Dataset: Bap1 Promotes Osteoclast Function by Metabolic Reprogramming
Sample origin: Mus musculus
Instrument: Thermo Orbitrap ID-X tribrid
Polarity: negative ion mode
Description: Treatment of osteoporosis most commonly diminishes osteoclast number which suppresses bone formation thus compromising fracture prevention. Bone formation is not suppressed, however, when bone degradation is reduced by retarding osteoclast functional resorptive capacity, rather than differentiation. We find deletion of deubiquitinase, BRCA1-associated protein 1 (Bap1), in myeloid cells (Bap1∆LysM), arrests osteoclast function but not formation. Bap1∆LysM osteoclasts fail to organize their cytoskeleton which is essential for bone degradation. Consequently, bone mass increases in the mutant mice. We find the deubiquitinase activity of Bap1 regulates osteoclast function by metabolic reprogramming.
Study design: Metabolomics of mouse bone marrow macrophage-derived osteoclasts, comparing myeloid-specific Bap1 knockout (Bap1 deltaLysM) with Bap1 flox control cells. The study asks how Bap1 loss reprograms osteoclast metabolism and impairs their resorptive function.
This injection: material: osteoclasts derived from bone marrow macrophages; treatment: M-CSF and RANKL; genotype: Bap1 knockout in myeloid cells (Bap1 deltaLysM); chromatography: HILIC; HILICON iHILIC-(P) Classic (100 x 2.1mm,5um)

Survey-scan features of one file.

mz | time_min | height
420.802 | 12.05 | 1.3e3
160.953 | 12.08 | 7.8e3
234.895 | 12.08 | 3.7e3
442.784 | 12.08 | 2.5e3
99.045 | 12.08 | 2.3e3
356.832 | 12.08 | 1.7e3
93.010 | 12.11 | 2.0e4
160.953 | 12.11 | 6.5e3
288.876 | 12.11 | 3.3e3
160.956 | 12.11 | 1.4e3
100.965 | 12.14 | 1.6e4
250.869 | 12.14 | 2.4e3
95.986 | 12.21 | 1.2e4
99.007 | 12.24 | 1.7e4
121.041 | 12.24 | 1.3e4
116.964 | 12.24 | 1.2e3
212.913 | 12.27 | 3.7e4
94.993 | 12.27 | 9.2e3
96.978 | 12.27 | 4.5e3
93.019 | 12.27 | 4.5e3
78.959 | 12.27 | 3.4e3
158.047 | 12.27 | 1.2e3
112.986 | 12.30 | 3.5e4
83.025 | 12.30 | 3.1e4
133.052 | 12.30 | 1.9e3
91.040 | 12.33 | 1.8e4
99.006 | 12.33 | 1.2e4
115.051 | 12.33 | 1.1e4
94.992 | 12.33 | 8.8e3
94.982 | 12.33 | 2.3e3
116.929 | 12.37 | 5.0e3
156.950 | 12.37 | 1.6e3
213.113 | 12.37 | 1.3e3
121.041 | 12.43 | 1.4e4
112.052 | 12.46 | 1.9e4
91.040 | 12.46 | 1.5e4
340.858 | 12.46 | 1.6e3
224.983 | 12.46 | 1.3e3
396.825 | 12.46 | 1.2e3
115.051 | 12.50 | 1.2e4
127.897 | 12.50 | 2.4e3
133.052 | 12.50 | 2.2e3
174.961 | 12.50 | 2.1e3
317.860 | 12.50 | 1.2e3
112.052 | 12.53 | 2.4e4
134.047 | 12.53 | 1.8e4
166.054 | 12.53 | 1.2e4
96.977 | 12.53 | 5.8e3
114.936 | 12.53 | 4.8e3
78.959 | 12.53 | 3.4e3
212.835 | 12.53 | 2.2e3
174.952 | 12.53 | 2.1e3
380.851 | 12.53 | 1.8e3
270.943 | 12.53 | 1.8e3
324.885 | 12.53 | 1.8e3
144.975 | 12.56 | 3.8e4
116.960 | 12.56 | 1.7e4
119.025 | 12.56 | 4.9e3
202.079 | 12.56 | 1.3e3
112.986 | 12.59 | 3.7e4
93.010 | 12.59 | 3.6e4
99.020 | 12.59 | 2.5e4
116.928 | 12.59 | 1.2e4
80.965 | 12.59 | 8.2e3
136.052 | 12.59 | 2.4e3
410.859 | 12.59 | 2.0e3
232.925 | 12.59 | 1.4e3
186.077 | 12.59 | 1.2e3
121.041 | 12.62 | 1.9e4
101.024 | 12.62 | 1.8e4
96.970 | 12.62 | 1.4e4
432.840 | 12.62 | 2.6e3
298.906 | 12.62 | 2.2e3
128.035 | 12.66 | 2.8e4
91.030 | 12.66 | 1.4e4
156.944 | 12.66 | 8.3e3
228.932 | 12.66 | 3.4e3
174.961 | 12.66 | 2.3e3
364.877 | 12.66 | 1.7e3
334.896 | 12.66 | 1.6e3
99.009 | 12.66 | 1.5e3
144.020 | 12.66 | 1.5e3
144.012 | 12.66 | 1.3e3
146.036 | 12.66 | 1.3e3
294.903 | 12.66 | 1.2e3
77.015 | 12.66 | 1.2e3
89.024 | 12.69 | 3.8e4
115.051 | 12.69 | 1.2e4
113.036 | 12.69 | 8.7e3
141.021 | 12.69 | 3.5e3
172.063 | 12.69 | 1.8e3
147.056 | 12.69 | 1.3e3
116.928 | 12.72 | 1.2e4
109.041 | 12.72 | 7.6e3
96.970 | 12.75 | 1.0e4
122.036 | 12.75 | 1.8e3
87.009 | 12.78 | 1.5e4
151.061 | 12.78 | 3.0e3
111.020 | 12.82 | 8.6e3
242.176 | 12.82 | 1.3e3
